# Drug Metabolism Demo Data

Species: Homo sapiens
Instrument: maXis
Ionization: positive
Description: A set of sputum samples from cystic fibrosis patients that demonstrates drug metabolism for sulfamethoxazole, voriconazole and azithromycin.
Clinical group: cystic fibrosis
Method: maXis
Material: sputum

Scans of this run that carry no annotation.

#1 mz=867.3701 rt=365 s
437.1847 [2.1]
453.1667 [100.0]
454.1685 [25.4]
455.1670 [12.7]
456.1651 [2.3]

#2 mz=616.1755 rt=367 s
104.1061 [8.6]
120.0828 [9.4]
136.0772 [8.3]
146.9796 [8.9]
184.9735 [9.9]
202.1384 [10.5]
230.9292 [10.0]
231.1196 [8.3]
257.2021 [10.0]
279.1017 [9.1]
295.1882 [8.6]
331.9612 [9.7]
353.9208 [10.3]
409.1577 [8.8]
437.1885 [30.4]
457.1858 [9.2]
529.1130 [8.3]
543.1278 [10.2]
557.1667 [30.4]
558.1635 [29.4]
568.3315 [11.7]
616.1759 [100.0]

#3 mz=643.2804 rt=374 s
95.0900 [14.4]
99.0793 [19.4]
132.0859 [15.6]
161.1283 [13.5]
185.1304 [15.1]
203.0521 [19.2]
203.1819 [16.5]
227.1746 [13.5]
233.0274 [16.7]
263.9502 [14.2]
265.0138 [24.4]
283.0201 [100.0]
286.9861 [26.4]
361.2712 [23.5]
362.2792 [13.8]
437.1895 [37.9]
457.2368 [21.7]
461.1985 [15.6]
479.2114 [14.0]
489.2240 [14.2]
641.2618 [19.4]
643.2763 [19.0]

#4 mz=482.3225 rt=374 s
86.0978 [7.3]
106.0664 [5.7]
124.9986 [12.1]
147.0760 [11.3]
182.0303 [7.4]
184.0737 [100.0]
186.0782 [6.2]
201.0910 [5.4]
217.1282 [7.9]
235.9344 [5.2]
236.9890 [7.9]
299.2424 [5.0]
322.9576 [5.0]
327.1616 [6.1]
336.7702 [7.3]
336.9891 [7.0]
339.2993 [11.7]
350.2021 [5.4]
357.2908 [7.7]
365.9549 [5.2]
394.8615 [5.7]
437.0071 [5.7]

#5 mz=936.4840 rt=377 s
83.1120 [7.5]
133.0817 [7.5]
184.0738 [7.7]
207.9909 [7.9]
242.0500 [9.1]
260.0488 [11.6]
260.1533 [8.4]
263.2663 [7.5]
302.3421 [7.5]
314.1520 [7.5]
320.1525 [7.8]
337.1938 [8.7]
337.2734 [100.0]
338.2764 [27.2]
338.3329 [8.4]
350.2675 [14.0]
437.1877 [7.4]
504.2697 [7.7]
517.3051 [22.3]
522.2820 [22.0]
523.2825 [12.7]
540.3043 [8.0]

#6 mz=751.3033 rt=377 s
111.1039 [7.0]
140.0715 [6.5]
156.8076 [6.3]
184.0718 [10.4]
228.1819 [6.1]
327.2302 [6.5]
335.2213 [10.6]
337.1038 [35.8]
337.1407 [12.4]
338.1097 [22.4]
339.1631 [6.1]
339.2520 [6.6]
437.1917 [100.0]
438.1966 [25.4]
439.1946 [10.3]
455.3094 [6.2]
457.2372 [6.2]
516.3110 [6.2]
566.2369 [9.3]
577.1235 [6.5]
692.3576 [6.7]
692.4066 [6.7]

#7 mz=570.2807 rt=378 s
81.0821 [14.7]
98.9838 [24.9]
117.0718 [27.2]
120.0872 [13.8]
129.0671 [21.7]
131.0866 [14.5]
145.0999 [23.8]
147.1146 [15.7]
151.1003 [14.0]
159.1177 [15.5]
171.1066 [14.3]
173.0179 [14.5]
173.1408 [15.7]
184.0694 [15.1]
208.0007 [22.8]
361.2698 [17.2]
385.2693 [100.0]
386.2798 [21.1]
437.1947 [20.8]
447.1889 [15.7]
473.2035 [17.2]
481.2440 [14.7]

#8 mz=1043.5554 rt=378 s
175.1476 [9.5]
184.0753 [9.4]
227.0279 [9.4]
327.9928 [10.5]
337.2729 [100.0]
338.2773 [34.8]
339.2445 [11.9]
435.2471 [10.2]
437.1961 [32.6]
440.2713 [10.7]
482.3250 [9.2]
484.2319 [9.9]
487.2783 [10.0]
494.3232 [20.8]
504.2997 [9.5]
516.3004 [15.4]
518.3094 [18.6]
522.2839 [52.4]
523.2786 [9.4]
557.3105 [9.2]
569.2466 [10.8]
885.1419 [9.1]

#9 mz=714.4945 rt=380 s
85.9318 [5.3]
88.0491 [6.0]
93.0730 [5.3]
97.0636 [5.7]
184.9844 [6.3]
248.2435 [5.5]
252.2695 [11.9]
281.1411 [6.1]
282.2784 [100.0]
283.2815 [46.1]
283.3388 [5.5]
284.2854 [7.0]
300.2475 [5.4]
300.2911 [13.5]
301.2863 [12.0]
437.1924 [13.8]
439.2043 [6.2]
470.2547 [6.4]
538.8080 [6.1]
614.1912 [6.7]
616.1655 [6.0]
677.3407 [5.8]

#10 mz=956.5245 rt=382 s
146.9830 [2.8]
361.2737 [4.0]
483.2484 [10.8]
484.2520 [2.9]
542.3206 [100.0]
543.3239 [24.9]
544.2590 [2.6]
544.3286 [5.4]

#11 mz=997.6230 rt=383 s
104.1081 [8.4]
164.9968 [5.0]
184.0732 [63.6]
185.0773 [11.7]
337.2740 [15.1]
338.2795 [9.2]
361.2785 [5.0]
375.1269 [5.7]
435.5207 [4.8]
478.2909 [16.3]
478.3371 [7.7]
482.3203 [9.7]
483.2418 [8.1]
500.2843 [4.9]
520.3390 [100.0]
521.2106 [4.7]
521.3389 [19.1]
522.3464 [14.7]
522.4061 [6.3]
524.2805 [4.6]
542.3217 [9.6]
543.3277 [5.7]

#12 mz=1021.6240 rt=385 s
184.0731 [76.7]
337.2734 [8.5]
338.2761 [5.9]
361.2741 [15.4]
361.3416 [6.5]
478.2892 [9.8]
483.2493 [18.6]
502.3316 [8.8]
503.2926 [6.1]
504.3055 [11.1]
505.3093 [6.1]
520.3396 [100.0]
520.4252 [7.4]
521.3425 [32.3]
522.2793 [8.5]
522.3463 [9.4]
542.3190 [99.7]
543.3239 [30.7]
544.3385 [53.2]
545.3404 [21.1]
566.3167 [12.9]
650.3046 [6.1]

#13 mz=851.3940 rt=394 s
104.1041 [5.9]
184.0712 [11.6]
302.7465 [5.5]
337.2155 [5.6]
374.8460 [6.8]
376.9581 [7.2]
415.2400 [6.2]
436.6542 [5.5]
437.1926 [87.3]
437.9178 [6.8]
438.1969 [37.3]
439.2001 [10.0]
458.9942 [6.1]
459.2448 [11.6]
518.3196 [100.0]
519.3187 [17.8]
520.3434 [13.3]
542.3179 [9.9]
605.3150 [5.5]
643.2825 [6.0]
648.2937 [6.0]
808.0093 [7.5]

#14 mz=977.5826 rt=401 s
104.1054 [8.7]
184.0770 [17.3]
185.0817 [9.4]
198.0502 [11.4]
313.2710 [21.1]
339.2858 [33.6]
340.2905 [15.0]
341.3015 [8.2]
387.2824 [12.5]
436.2805 [25.7]
437.3122 [8.5]
454.2929 [79.1]
455.2969 [50.8]
459.2480 [9.4]
495.6644 [8.7]
496.3400 [100.0]
497.3373 [33.1]
519.3235 [11.7]
519.4389 [8.2]
520.3182 [8.7]
568.3363 [13.7]
922.0053 [9.7]

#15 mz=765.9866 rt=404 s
104.1091 [22.1]
184.0696 [21.0]
339.2933 [10.3]
369.0759 [10.3]
372.9816 [10.4]
459.2491 [18.4]
460.2442 [8.7]
485.7829 [10.0]
486.2585 [9.9]
496.3345 [48.2]
497.3344 [22.5]
498.3527 [8.8]
502.2907 [8.1]
515.3065 [9.7]
518.3231 [100.0]
519.3255 [50.7]
522.3502 [9.6]
524.3161 [8.1]
581.4528 [9.6]
762.5369 [8.5]
762.9976 [9.9]
763.4813 [8.7]

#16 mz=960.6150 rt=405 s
119.1002 [8.6]
120.0828 [10.5]
164.9893 [8.4]
169.1594 [8.9]
184.0811 [11.9]
216.0663 [8.9]
339.2890 [100.0]
339.3337 [9.9]
340.2933 [38.5]
390.3047 [8.3]
459.2499 [8.4]
480.3077 [83.0]
481.3142 [30.8]
496.3367 [16.2]
502.2409 [9.5]
519.3260 [11.0]
522.3491 [14.4]
532.2528 [8.3]
544.3375 [23.8]
545.3493 [13.1]
749.0554 [10.1]
756.5768 [9.5]

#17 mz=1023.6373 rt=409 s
104.1064 [5.0]
184.0733 [17.2]
185.0845 [4.7]
485.2639 [11.3]
496.3379 [25.9]
497.3400 [12.6]
498.3440 [8.2]
502.2879 [17.8]
503.2931 [5.5]
504.3480 [3.9]
520.3366 [4.5]
522.3536 [20.5]
523.3550 [10.6]
525.3593 [4.7]
544.3373 [100.0]
544.4192 [3.6]
545.3376 [40.9]
546.2774 [18.6]
546.3434 [9.5]
547.3505 [4.1]
568.2614 [4.5]
1018.6915 [3.9]

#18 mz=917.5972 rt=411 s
267.0664 [5.2]
339.2899 [39.0]
340.2917 [17.1]
361.2585 [5.2]
395.2507 [6.8]
421.2797 [6.0]
438.2970 [41.4]
439.2989 [28.6]
440.2978 [11.6]
462.2942 [23.4]
463.2929 [14.8]
464.3074 [5.6]
480.3053 [100.0]
481.3120 [29.4]
482.2407 [6.4]
482.3082 [14.8]
482.4060 [5.9]
485.2642 [6.9]
498.2216 [5.7]
522.3558 [6.3]
544.3379 [28.1]
545.3401 [9.0]

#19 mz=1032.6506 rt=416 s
104.1091 [19.4]
184.0730 [32.2]
282.1425 [5.7]
297.1025 [5.7]
339.2859 [14.7]
340.2950 [6.4]
365.3098 [6.8]
369.9210 [6.1]
459.2418 [5.9]
486.2773 [6.4]
487.2789 [7.6]
510.3541 [9.4]
518.3484 [5.9]
522.3566 [100.0]
523.3564 [34.4]
524.3588 [9.9]
525.3699 [6.7]
544.3337 [46.3]
545.3372 [17.6]
546.3401 [13.0]
549.4397 [6.5]
640.2264 [6.3]

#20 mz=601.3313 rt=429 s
52.0002 [14.2]
98.9865 [18.0]
104.1078 [17.1]
111.0829 [13.7]
122.0931 [14.0]
124.1245 [15.4]
155.0099 [41.5]
184.0706 [32.9]
229.9698 [13.7]
235.1200 [14.9]
312.8145 [14.5]
316.0116 [13.5]
339.1495 [13.0]
341.3044 [100.0]
342.3087 [18.5]
343.3114 [15.6]
364.2080 [13.7]
365.2026 [13.0]
386.7314 [13.3]
448.2281 [14.2]
508.2822 [14.5]
557.4705 [17.1]

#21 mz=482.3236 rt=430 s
95.0851 [20.7]
97.1047 [12.3]
113.1308 [12.9]
122.1040 [13.9]
125.0252 [11.1]
180.9912 [11.7]
187.1673 [11.9]
233.2066 [11.3]
239.0469 [12.7]
243.2327 [12.9]
246.2337 [12.1]
267.2711 [13.1]
292.8160 [12.3]
310.3175 [20.7]
339.1018 [11.3]
340.2888 [24.0]
341.3045 [100.0]
342.3044 [30.3]
359.9864 [14.1]
365.2003 [13.7]
367.2224 [12.3]
480.1650 [11.9]

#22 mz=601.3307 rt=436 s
86.0977 [11.9]
109.1036 [11.0]
121.1089 [11.2]
133.0061 [12.6]
146.9841 [24.0]
155.0104 [28.4]
166.1634 [11.7]
173.0204 [19.5]
173.1252 [11.6]
184.0731 [31.5]
219.0630 [12.4]
243.0221 [11.2]
256.2086 [12.6]
268.2698 [11.2]
273.1891 [12.1]
335.0729 [19.0]
341.3038 [100.0]
342.3073 [23.8]
343.3051 [17.6]
429.3025 [11.2]
487.2786 [25.0]
496.3069 [11.7]

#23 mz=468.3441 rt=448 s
52.9650 [11.3]
62.8868 [11.3]
80.9729 [14.4]
84.0770 [12.1]
87.9763 [13.5]
98.9862 [19.7]
133.0839 [11.7]
134.0880 [15.2]
155.0143 [11.7]
172.0335 [12.1]
173.0179 [14.8]
229.1414 [11.5]
254.0937 [14.0]
294.3126 [100.0]
295.1951 [12.7]
295.3180 [17.2]
312.3212 [11.7]
313.3233 [11.9]
332.2221 [12.1]
392.2848 [12.7]
448.3094 [14.6]
466.3355 [12.7]

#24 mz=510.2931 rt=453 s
89.0630 [11.3]
149.1325 [10.2]
156.9671 [9.7]
167.9781 [29.0]
173.0233 [12.3]
177.1106 [9.6]
185.9918 [11.1]
187.9433 [11.4]
213.9561 [20.1]
227.0012 [9.9]
339.2851 [10.1]
366.3029 [10.1]
367.3228 [12.1]
368.3398 [10.2]
369.3401 [11.4]
426.2043 [10.7]
449.2397 [100.0]
450.2441 [17.1]
450.2971 [10.4]
467.2480 [22.0]
467.2785 [10.1]
510.2927 [29.3]

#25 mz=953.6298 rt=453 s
86.0959 [9.4]
135.0035 [8.3]
173.0782 [9.8]
270.9759 [8.5]
305.9755 [9.3]
346.2409 [9.8]
406.8295 [8.5]
427.2570 [18.1]
445.2717 [16.2]
445.3626 [13.9]
446.2693 [12.0]
488.3112 [100.0]
489.3148 [26.8]
490.3181 [20.3]
490.3548 [9.8]
510.2914 [17.4]
511.2986 [11.6]
552.2871 [9.6]
569.3754 [9.0]
573.3731 [12.6]
605.3205 [8.3]
841.2039 [10.6]

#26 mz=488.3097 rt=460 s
98.9876 [14.3]
114.9436 [10.5]
120.9666 [12.5]
155.0080 [12.3]
163.0975 [13.0]
170.1614 [12.1]
175.1423 [14.7]
176.9887 [39.6]
195.0066 [11.0]
254.9087 [11.9]
270.2529 [13.0]
293.3537 [18.5]
320.3311 [100.0]
321.3414 [10.5]
338.3435 [48.8]
338.3992 [11.9]
418.3084 [18.0]
427.2633 [12.7]
445.2712 [29.4]
446.2780 [11.4]
469.1578 [12.3]
486.3397 [14.1]

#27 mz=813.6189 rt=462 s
99.0873 [6.5]
109.1008 [6.7]
125.0008 [6.7]
125.1342 [6.1]
138.0625 [8.5]
174.9951 [6.5]
184.0724 [100.0]
185.0735 [22.7]
269.0714 [6.5]
286.9878 [6.0]
341.8566 [6.6]
388.9275 [6.1]
526.2711 [8.6]
542.2467 [6.3]
633.2835 [7.4]
650.8170 [7.6]
672.4040 [6.3]
714.0401 [6.6]
749.4973 [6.0]
750.5133 [9.1]
751.6420 [7.4]
813.6122 [11.9]

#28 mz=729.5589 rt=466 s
80.0527 [14.7]
95.0841 [31.9]
121.1024 [12.5]
146.9823 [17.3]
181.1332 [10.2]
184.0727 [100.0]
211.2403 [12.0]
260.9910 [11.0]
318.1250 [15.3]
337.2751 [41.4]
337.3437 [12.5]
339.2862 [18.7]
365.9098 [11.6]
366.0771 [10.8]
392.2921 [14.9]
414.9812 [11.8]
467.2382 [15.7]
499.3187 [11.4]
522.2116 [11.4]
557.2721 [21.5]
589.5605 [16.7]
670.5347 [10.6]

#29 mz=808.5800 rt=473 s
86.1004 [17.3]
88.0509 [21.6]
100.0871 [16.5]
119.0828 [14.7]
146.9810 [49.0]
184.0721 [100.0]
207.9957 [16.7]
244.9781 [15.7]
337.1133 [14.5]
389.3041 [21.1]
455.3585 [16.0]
462.1981 [16.7]
463.1730 [15.0]
547.5223 [16.0]
562.3761 [15.7]
603.3992 [14.5]
625.5134 [34.0]
626.5154 [17.3]
749.5094 [39.1]
750.5060 [15.7]
751.5029 [22.1]
808.5747 [88.1]

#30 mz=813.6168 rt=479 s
86.0944 [5.4]
107.1112 [5.7]
146.9842 [12.0]
155.0082 [5.2]
164.9869 [5.0]
184.0736 [100.0]
185.0771 [17.9]
187.0832 [5.3]
207.9952 [9.0]
230.8450 [5.1]
282.2761 [5.1]
392.3185 [5.1]
397.2041 [5.0]
453.0645 [4.9]
516.3771 [6.5]
526.0208 [5.6]
578.3136 [4.9]
584.4056 [5.1]
626.5099 [11.4]
751.5151 [5.8]
809.5963 [5.1]
813.6188 [7.5]

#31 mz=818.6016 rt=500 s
86.0968 [4.2]
95.0860 [5.7]
120.9581 [4.2]
138.0626 [5.6]
158.9584 [4.6]
184.0738 [100.0]
186.0744 [4.4]
189.0952 [4.2]
289.3334 [5.1]
291.1385 [5.1]
373.2094 [7.9]
374.2134 [5.8]
469.1740 [4.4]
547.7931 [4.4]
582.3364 [4.7]
636.5754 [4.6]
673.6580 [4.6]
757.5134 [10.8]
758.5167 [6.8]
759.5274 [7.6]
760.5327 [7.5]
818.5973 [5.8]

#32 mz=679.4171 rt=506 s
125.0029 [2.5]
171.0129 [2.7]
173.1250 [2.5]
184.0747 [5.1]
185.0708 [3.7]
196.1324 [2.3]
219.2217 [3.0]
268.1204 [3.0]
269.1265 [2.8]
323.1821 [2.4]
324.1888 [2.9]
325.1855 [3.1]
345.6524 [2.2]
349.2088 [10.0]
350.2136 [7.2]
353.2639 [5.6]
379.2694 [3.8]
379.7729 [2.4]
610.4904 [2.4]
677.4334 [2.3]
677.6456 [2.4]
679.4184 [100.0]

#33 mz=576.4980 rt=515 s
63.9554 [7.6]
101.0579 [9.1]
111.0452 [10.4]
119.0828 [13.8]
120.0850 [8.7]
137.0436 [8.3]
216.9233 [7.6]
218.1253 [7.3]
219.1721 [46.9]
220.1750 [8.6]
259.1678 [8.7]
259.7205 [7.2]
298.2530 [8.3]
298.3100 [100.0]
299.3121 [22.1]
306.2082 [8.5]
316.3154 [8.9]
337.0987 [7.9]
402.3467 [7.6]
490.3108 [9.4]
574.3805 [7.2]
576.4971 [53.8]

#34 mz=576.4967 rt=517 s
69.0644 [13.0]
84.9249 [11.0]
120.0915 [11.6]
140.0808 [13.4]
157.1014 [10.6]
203.0975 [12.6]
208.0223 [10.2]
219.1744 [33.4]
220.1787 [13.6]
222.9727 [10.0]
251.1270 [14.4]
269.3191 [10.8]
278.0103 [12.8]
298.3100 [100.0]
299.3133 [27.4]
322.2472 [11.6]
349.2060 [10.2]
349.8712 [12.0]
434.2813 [14.0]
461.3139 [10.8]
535.4632 [11.4]
576.4976 [43.0]

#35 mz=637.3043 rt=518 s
147.1146 [29.7]
148.1145 [9.6]
149.8177 [9.8]
189.1639 [9.0]
193.0352 [9.5]
239.0449 [11.2]
250.2646 [9.1]
302.0171 [9.6]
337.0235 [20.7]
338.0246 [15.8]
393.0873 [62.8]
394.0873 [10.0]
469.1242 [13.0]
525.1768 [82.2]
526.1785 [21.3]
527.1794 [14.2]
581.2426 [100.0]
582.2492 [28.6]
582.3168 [12.0]
583.2490 [9.1]
593.4936 [9.5]
637.3033 [33.7]

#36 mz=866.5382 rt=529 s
86.0959 [26.4]
95.0840 [10.0]
132.0837 [10.0]
146.9826 [14.9]
184.0734 [27.0]
199.1143 [12.8]
243.9308 [9.8]
266.1835 [9.6]
305.9861 [9.8]
336.8288 [10.3]
337.1045 [22.4]
478.3200 [11.9]
479.4641 [10.3]
553.2537 [100.0]
554.2568 [16.1]
626.5377 [9.6]
749.5167 [27.3]
751.4874 [9.6]
767.5849 [17.7]
808.5764 [21.7]
810.5951 [13.5]
866.5352 [13.1]

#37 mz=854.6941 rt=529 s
98.9844 [19.5]
135.0150 [12.0]
176.0696 [13.8]
184.0732 [100.0]
185.0736 [21.8]
186.0770 [10.5]
206.0630 [11.7]
247.0485 [11.3]
292.1361 [10.3]
303.1548 [13.4]
328.8358 [10.7]
408.9971 [11.7]
496.6832 [10.5]
509.8384 [12.8]
577.5388 [10.3]
715.7993 [10.5]
737.5010 [13.6]
749.5778 [11.9]
766.5829 [19.3]
798.5932 [12.4]
809.6049 [11.7]
854.7051 [10.3]

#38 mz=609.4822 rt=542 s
81.0678 [7.4]
104.1068 [16.7]
124.9986 [7.9]
138.0484 [7.0]
146.9797 [7.4]
151.0417 [6.2]
184.0761 [17.7]
184.9736 [7.2]
185.0764 [6.1]
194.1222 [7.4]
203.0324 [6.8]
269.0517 [6.3]
280.7249 [6.3]
295.0927 [6.5]
315.1181 [6.2]
327.2258 [100.0]
327.2715 [12.2]
328.2297 [24.8]
402.2193 [7.7]
523.3519 [8.8]
553.3681 [16.6]
607.4020 [6.1]

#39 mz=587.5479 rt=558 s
104.1052 [29.4]
123.1167 [12.4]
124.1024 [12.1]
125.0031 [15.3]
138.9164 [11.1]
144.0710 [17.6]
151.0760 [15.3]
167.0386 [12.6]
185.8751 [11.1]
186.9091 [14.9]
242.8610 [11.1]
246.9206 [13.9]
284.8133 [12.1]
298.0130 [11.6]
339.1679 [9.7]
351.0363 [10.9]
380.2617 [12.1]
447.3322 [17.3]
503.2307 [15.6]
529.3998 [12.1]
541.1042 [10.6]
587.5501 [100.0]

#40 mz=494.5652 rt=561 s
79.0544 [8.7]
84.0917 [11.8]
85.0973 [10.0]
120.0763 [8.4]
155.1047 [7.0]
179.1055 [7.0]
181.0850 [9.1]
184.0718 [7.5]
184.8926 [10.4]
227.1449 [9.0]
242.2862 [12.4]
244.8477 [7.6]
251.0426 [9.9]
256.9155 [8.5]
258.0032 [10.7]
270.3167 [24.8]
336.8909 [9.3]
337.0953 [9.6]
350.2657 [10.2]
457.3010 [7.2]
461.4082 [7.5]
494.5654 [100.0]

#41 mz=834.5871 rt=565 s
146.9805 [19.3]
155.0058 [13.6]
161.9854 [16.7]
184.0751 [100.0]
184.1098 [13.6]
278.1932 [13.0]
285.1156 [14.2]
367.2536 [14.2]
389.3044 [13.8]
492.4813 [13.4]
599.4030 [13.2]
651.5344 [21.5]
652.5369 [20.3]
708.5032 [12.8]
720.4617 [13.6]
766.5731 [18.4]
766.6557 [12.8]
772.5652 [13.8]
774.5192 [15.5]
775.5219 [23.9]
776.5193 [21.3]
834.5989 [30.5]

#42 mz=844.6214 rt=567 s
164.9895 [10.5]
184.0734 [100.0]
184.1056 [10.3]
185.0793 [31.5]
233.0127 [10.7]
538.4812 [10.0]
582.7873 [11.4]
664.5463 [9.6]
666.4706 [10.1]
719.4533 [10.5]
725.2020 [12.4]
725.5665 [23.3]
766.5704 [13.1]
781.5706 [10.3]
783.5235 [18.4]
784.5341 [10.5]
785.5482 [19.6]
786.5635 [11.9]
790.5322 [15.7]
818.6016 [10.8]
842.6063 [10.1]
844.6168 [24.0]

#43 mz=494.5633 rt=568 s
97.1028 [8.8]
97.9686 [7.1]
113.0082 [8.4]
131.0622 [7.7]
158.9607 [7.4]
185.8886 [6.3]
198.8143 [6.3]
231.1503 [7.2]
239.7976 [7.8]
244.2663 [6.2]
268.0062 [9.1]
270.3074 [8.4]
293.1326 [9.7]
302.7708 [6.2]
321.1955 [8.2]
404.2312 [9.1]
437.2236 [7.1]
476.3961 [13.0]
491.4209 [7.7]
492.4028 [36.5]
492.4559 [8.7]
494.5658 [100.0]

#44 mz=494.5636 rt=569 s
77.9677 [5.4]
113.0040 [6.1]
140.0668 [5.8]
162.9986 [5.8]
182.1324 [5.8]
184.0691 [6.4]
184.8872 [5.5]
202.8966 [7.9]
213.0034 [5.4]
216.0401 [6.3]
239.1701 [7.0]
242.2913 [9.1]
252.8723 [5.8]
271.3326 [7.6]
284.7730 [4.8]
314.3389 [6.4]
363.1845 [8.2]
364.1740 [5.7]
458.8114 [4.8]
474.3938 [7.6]
492.4022 [12.9]
494.5663 [100.0]

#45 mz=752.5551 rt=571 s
85.0680 [13.2]
93.0712 [12.2]
95.0868 [16.2]
125.0032 [21.7]
134.1619 [15.6]
159.1163 [12.4]
161.1287 [14.3]
166.0099 [14.5]
169.1002 [13.0]
184.0737 [100.0]
251.8431 [12.2]
280.2726 [20.3]
310.1381 [12.6]
313.1878 [12.8]
335.3679 [13.0]
337.2775 [15.8]
361.2716 [15.6]
362.2791 [15.6]
363.2862 [24.7]
385.2776 [16.9]
608.5643 [14.9]
613.5571 [14.7]

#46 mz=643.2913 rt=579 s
133.0864 [7.8]
220.1059 [5.9]
229.1537 [6.3]
279.1752 [8.7]
309.1200 [7.0]
313.2649 [6.5]
335.1754 [6.9]
345.1395 [5.9]
356.2602 [9.5]
393.1772 [5.7]
413.2498 [6.7]
466.1731 [6.1]
474.6581 [6.3]
483.3594 [5.8]
497.2597 [6.7]
510.1968 [10.2]
585.4198 [7.6]
608.2634 [6.6]
621.6025 [6.7]
631.7891 [6.0]
632.5838 [6.9]
643.2903 [100.0]

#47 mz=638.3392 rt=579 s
159.0812 [11.0]
215.1436 [15.1]
223.0514 [54.2]
224.0549 [16.9]
271.2066 [51.4]
279.1139 [40.6]
297.1242 [20.8]
329.2350 [10.0]
335.1786 [44.8]
336.1789 [15.4]
355.2572 [15.4]
433.1556 [24.4]
453.1199 [54.3]
454.1242 [16.8]
509.1865 [100.0]
510.1888 [37.6]
511.1873 [10.5]
527.1929 [9.9]
565.2474 [70.8]
566.2495 [32.9]
621.3082 [82.2]
622.3134 [24.8]

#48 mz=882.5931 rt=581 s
178.1651 [17.1]
184.0749 [25.2]
258.2750 [14.4]
261.0841 [14.9]
261.1291 [26.4]
262.0937 [25.4]
263.1503 [15.4]
266.0962 [13.9]
266.1838 [13.4]
274.1232 [15.4]
283.0220 [16.4]
288.9851 [15.1]
300.0240 [14.1]
529.2444 [15.1]
602.4970 [13.6]
643.2957 [30.7]
644.2838 [15.4]
686.4671 [14.9]
746.4197 [17.4]
814.5681 [16.4]
880.7093 [15.1]
882.5880 [100.0]

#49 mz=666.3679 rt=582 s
87.0540 [13.1]
147.0183 [12.9]
185.0657 [14.3]
215.1412 [46.9]
223.0551 [20.8]
223.0857 [14.3]
264.2771 [14.8]
271.2039 [37.9]
279.1134 [20.8]
305.1693 [13.3]
311.2802 [15.0]
313.1171 [13.7]
335.1732 [22.3]
349.0763 [13.7]
453.1148 [18.2]
509.1855 [82.9]
510.1875 [16.3]
565.2472 [37.3]
566.2504 [32.5]
621.3110 [100.0]
622.3081 [28.7]
623.3105 [22.5]

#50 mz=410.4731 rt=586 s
98.0986 [10.8]
99.1014 [9.9]
135.0090 [13.1]
148.1246 [9.8]
149.0720 [8.6]
161.1313 [8.5]
177.0473 [8.0]
181.1281 [9.0]
185.8890 [6.0]
186.2215 [13.3]
221.1455 [8.5]
228.8893 [8.8]
235.1754 [6.1]
242.2856 [8.1]
263.0829 [12.4]
267.1807 [7.1]
268.0978 [6.1]
281.1187 [8.0]
363.1207 [5.8]
391.3627 [8.1]
405.8002 [7.6]
410.4763 [100.0]

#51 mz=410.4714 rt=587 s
46.9719 [9.9]
107.9667 [11.8]
109.1016 [12.5]
132.0885 [10.6]
151.9815 [8.3]
156.9846 [10.9]
158.1924 [9.0]
162.0636 [13.1]
214.2559 [11.6]
217.0876 [9.0]
239.2502 [6.7]
249.2189 [8.5]
258.0673 [10.7]
269.0913 [9.7]
279.1655 [6.7]
294.1106 [7.6]
299.1330 [8.5]
301.1442 [7.1]
309.1796 [9.0]
406.7255 [8.6]
408.3146 [8.6]
410.4719 [100.0]

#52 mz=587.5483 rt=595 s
90.9736 [10.0]
153.9311 [9.4]
176.0620 [10.7]
198.8566 [9.6]
205.1142 [9.6]
216.9208 [10.0]
238.0097 [9.0]
242.8458 [8.5]
245.1342 [8.3]
284.2636 [10.3]
293.1194 [9.6]
333.1655 [8.7]
337.9722 [8.5]
343.1189 [8.9]
357.9232 [8.7]
400.7382 [12.4]
404.7475 [9.0]
459.3358 [12.4]
525.3694 [11.8]
537.4395 [12.7]
585.6512 [9.6]
587.5510 [100.0]

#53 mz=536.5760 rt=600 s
79.0314 [5.9]
82.9526 [6.3]
104.0068 [5.7]
170.0397 [6.5]
176.0645 [5.7]
177.1106 [5.2]
184.8873 [5.2]
211.2403 [4.6]
218.1813 [6.2]
227.9426 [4.7]
236.1240 [5.2]
243.8441 [4.8]
281.2987 [9.3]
282.2776 [24.1]
284.2969 [5.4]
285.8038 [5.0]
287.7496 [5.7]
297.2036 [5.0]
299.3066 [5.3]
348.9500 [4.9]
465.2293 [5.2]
536.5753 [100.0]

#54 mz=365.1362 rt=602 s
55.8995 [65.3]
97.0402 [65.3]
134.9620 [69.3]
161.0151 [84.0]
162.0762 [85.4]
184.8901 [84.0]
198.8790 [73.3]
203.8889 [100.0]
209.1222 [68.0]
241.1850 [58.6]
314.1171 [48.0]
323.3155 [69.3]

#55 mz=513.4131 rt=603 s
89.0574 [9.3]
176.0698 [10.7]
182.8952 [6.9]
184.8916 [7.4]
197.2116 [6.9]
216.9264 [7.5]
247.1019 [7.6]
259.2757 [7.2]
268.2667 [7.1]
270.2826 [7.2]
315.1889 [7.6]
334.3091 [8.3]
362.1738 [8.5]
365.1306 [7.5]
371.2259 [6.9]
420.3274 [10.0]
447.2020 [8.8]
493.5431 [7.9]
510.5584 [15.0]
511.3795 [7.8]
511.5635 [16.0]
513.4084 [100.0]

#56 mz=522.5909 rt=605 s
125.0743 [16.3]
133.0703 [15.4]
184.8931 [23.8]
186.0460 [20.7]
216.9206 [23.2]
221.2281 [16.9]
249.8845 [16.0]
254.2842 [17.6]
256.3011 [16.3]
267.1600 [28.5]
270.2822 [15.4]
271.3131 [16.3]
272.2865 [16.6]
285.0449 [15.4]
290.1928 [18.8]
320.1883 [15.4]
337.1831 [21.0]
358.2126 [18.5]
415.1676 [21.3]
483.5168 [15.7]
520.4362 [26.0]
522.5925 [100.0]

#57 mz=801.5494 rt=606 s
107.0783 [8.5]
134.0835 [8.4]
135.8734 [8.5]
146.9832 [15.4]
157.0244 [8.0]
164.0118 [8.7]
184.0726 [17.9]
190.0202 [10.1]
205.2109 [9.2]
211.0439 [7.8]
219.1749 [100.0]
220.1739 [15.8]
289.0054 [9.6]
311.3102 [8.4]
337.1210 [8.7]
445.2621 [9.2]
543.0900 [8.2]
621.4860 [10.8]
719.3998 [8.7]
736.5034 [8.1]
745.4786 [15.1]
759.5281 [8.4]

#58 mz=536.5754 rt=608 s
83.0848 [5.8]
87.0466 [7.2]
104.0109 [6.2]
138.0579 [6.8]
158.9557 [7.0]
190.0174 [9.4]
206.8944 [5.9]
214.2557 [6.5]
241.0984 [5.8]
252.0858 [7.3]
256.2737 [7.2]
258.0096 [6.4]
260.8882 [6.4]
281.2933 [9.4]
281.8787 [6.7]
282.2775 [24.2]
283.2822 [9.8]
284.1259 [5.9]
284.2931 [6.1]
533.3727 [6.3]
534.2546 [5.8]
536.5773 [100.0]

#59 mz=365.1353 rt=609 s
130.1286 [100.0]
148.1342 [81.9]
149.1155 [69.9]
156.1413 [77.1]
158.9858 [80.7]
162.9961 [80.7]
186.0622 [63.9]
187.1022 [69.9]
197.1194 [57.8]
212.7888 [62.6]
214.0753 [59.0]
242.1336 [50.6]
307.1275 [69.9]
336.3403 [54.2]

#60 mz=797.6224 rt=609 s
135.1167 [9.7]
148.9335 [6.4]
184.0719 [100.0]
185.0743 [18.2]
205.0571 [7.1]
219.1631 [6.5]
221.1895 [6.5]
245.9408 [6.4]
308.9767 [7.8]
339.1789 [6.0]
341.3130 [6.1]
366.8191 [7.8]
370.8353 [6.4]
460.2390 [6.4]
529.3449 [8.5]
534.4154 [8.0]
623.7800 [6.4]
657.5795 [9.6]
728.5726 [11.0]
733.5031 [7.6]
737.4961 [6.2]
797.6179 [9.2]
